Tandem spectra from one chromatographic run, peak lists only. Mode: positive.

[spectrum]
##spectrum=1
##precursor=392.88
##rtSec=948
MZ;I(rel)
148.86;100
149.96;47
150.96;6
166.64;34
167.76;18
259.74;9
260.52;25
261.52;36
278.70;63
279.68;89

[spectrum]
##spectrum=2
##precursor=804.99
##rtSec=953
MZ;I(rel)
371.02;5
412.95;95
413.97;100
430.31;5
591.03;6
805.36;17

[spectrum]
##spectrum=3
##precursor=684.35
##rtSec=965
MZ;I(rel)
238.73;9
294.55;14
340.85;7
354.64;40
358.49;87
370.84;5
418.51;12
428.75;100
459.75;9
460.39;6
648.15;8
650.15;18
666.59;8
684.28;30

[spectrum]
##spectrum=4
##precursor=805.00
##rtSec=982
MZ;I(rel)
413.01;100
413.95;95
658.28;5
760.29;11
784.04;5

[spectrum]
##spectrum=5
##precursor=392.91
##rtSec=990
MZ;I(rel)
148.92;100
149.93;48
166.59;39
167.71;29
260.34;22
261.42;39
278.71;46
279.68;80
280.74;9

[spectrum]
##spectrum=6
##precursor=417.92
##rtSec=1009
MZ;I(rel)
292.42;18
316.51;21
343.43;61
361.51;77
386.33;47
417.77;100

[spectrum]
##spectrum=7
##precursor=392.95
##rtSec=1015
MZ;I(rel)
112.56;8
148.93;82
149.89;42
166.70;38
167.66;26
181.66;5
259.07;5
260.26;23
261.21;33
261.89;8
278.70;46
279.66;100

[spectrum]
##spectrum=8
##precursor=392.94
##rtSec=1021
MZ;I(rel)
112.59;6
148.87;100
149.95;39
162.85;6
166.70;50
167.77;12
168.79;5
259.65;5
260.65;9
261.50;34
278.69;63
279.70;70
280.63;15
392.77;4

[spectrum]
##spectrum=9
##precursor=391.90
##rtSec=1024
MZ;I(rel)
112.36;5
148.89;100
166.66;49
260.32;37
278.66;94

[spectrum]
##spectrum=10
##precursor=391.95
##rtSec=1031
MZ;I(rel)
112.54;5
148.91;100
166.65;53
260.36;46
278.65;93
279.67;5

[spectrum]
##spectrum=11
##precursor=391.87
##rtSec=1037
MZ;I(rel)
112.59;6
148.92;100
162.90;4
166.70;42
180.66;5
260.33;43
278.69;90

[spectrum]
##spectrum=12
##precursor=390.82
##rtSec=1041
MZ;I(rel)
148.91;100
166.69;43
180.61;4
260.40;18
278.60;70

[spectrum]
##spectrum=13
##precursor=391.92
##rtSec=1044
MZ;I(rel)
148.93;100
162.90;4
166.67;45
259.50;6
260.46;20
278.66;74

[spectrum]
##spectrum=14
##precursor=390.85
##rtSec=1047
MZ;I(rel)
112.57;4
148.89;100
166.67;43
260.39;15
278.66;62

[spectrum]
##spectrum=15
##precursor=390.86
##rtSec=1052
MZ;I(rel)
148.91;100
166.68;51
180.76;4
260.42;15
278.66;70

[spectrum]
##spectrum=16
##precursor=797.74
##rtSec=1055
MZ;I(rel)
292.81;42
524.10;17
798.02;100

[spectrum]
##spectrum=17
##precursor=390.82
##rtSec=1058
MZ;I(rel)
148.93;100
166.70;51
180.72;5
260.45;15
278.65;83

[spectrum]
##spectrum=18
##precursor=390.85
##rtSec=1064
MZ;I(rel)
112.57;5
148.90;100
162.98;5
166.69;63
180.46;7
260.47;17
278.64;83

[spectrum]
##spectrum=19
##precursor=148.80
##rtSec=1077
MZ;I(rel)
105.53;4
106.44;4
115.94;10
116.55;86
132.49;8
134.38;29
148.88;100

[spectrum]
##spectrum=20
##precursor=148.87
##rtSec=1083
MZ;I(rel)
84.39;8
89.81;5
116.50;100
131.49;12
134.50;14
148.94;94

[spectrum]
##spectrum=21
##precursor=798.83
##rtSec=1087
MZ;I(rel)
475.55;7
646.12;36
702.28;27
738.07;7
798.70;100

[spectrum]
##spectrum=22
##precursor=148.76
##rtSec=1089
MZ;I(rel)
88.50;6
116.55;100
121.06;16
133.89;12
134.57;13
138.48;17
148.92;39

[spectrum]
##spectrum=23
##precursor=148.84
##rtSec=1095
MZ;I(rel)
84.68;5
102.22;5
116.55;100
129.85;9
134.46;12
148.87;71

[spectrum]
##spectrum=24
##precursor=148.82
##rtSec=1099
MZ;I(rel)
101.69;4
104.72;5
116.59;100
120.27;4
131.19;8
134.47;29
148.61;99

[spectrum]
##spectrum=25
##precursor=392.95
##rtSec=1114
MZ;I(rel)
113.48;8
148.90;100
149.91;38
162.94;7
163.79;6
166.13;7
166.83;30
167.82;17
259.59;4
260.45;20
261.46;24
278.62;29
279.68;96

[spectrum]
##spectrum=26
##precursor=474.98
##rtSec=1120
MZ;I(rel)
240.43;11
334.35;36
348.85;38
349.64;12
351.06;26
352.25;76
362.53;30
365.79;49
366.47;37
380.24;100
394.47;46
396.81;14
423.93;23
474.81;30

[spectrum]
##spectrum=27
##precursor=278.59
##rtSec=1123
MZ;I(rel)
148.29;4
148.90;78
166.47;15
204.42;100
232.65;5
245.81;12
264.31;9

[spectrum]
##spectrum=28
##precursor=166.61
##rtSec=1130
MZ;I(rel)
80.90;23
104.87;12
120.02;15
120.95;8
122.95;13
134.73;100
147.97;18
148.85;53
151.59;22
152.49;9
154.66;6

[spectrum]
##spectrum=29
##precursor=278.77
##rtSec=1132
MZ;I(rel)
148.89;68
166.55;19
202.10;5
203.03;6
204.55;100
249.55;7
260.67;9

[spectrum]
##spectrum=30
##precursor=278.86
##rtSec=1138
MZ;I(rel)
148.31;6
148.97;63
162.88;7
166.51;11
203.69;21
204.52;100
222.56;9
279.03;5

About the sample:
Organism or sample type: Pseudomonas aeruginosa
Acquired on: LCQ Advantage
Strain: PA14
Treatment: untreated
Title: Biofilm inhibitor taurolithocholic acid alters colony morphology, specialized metabolism, and virulence of Pseudomonas aeruginosa
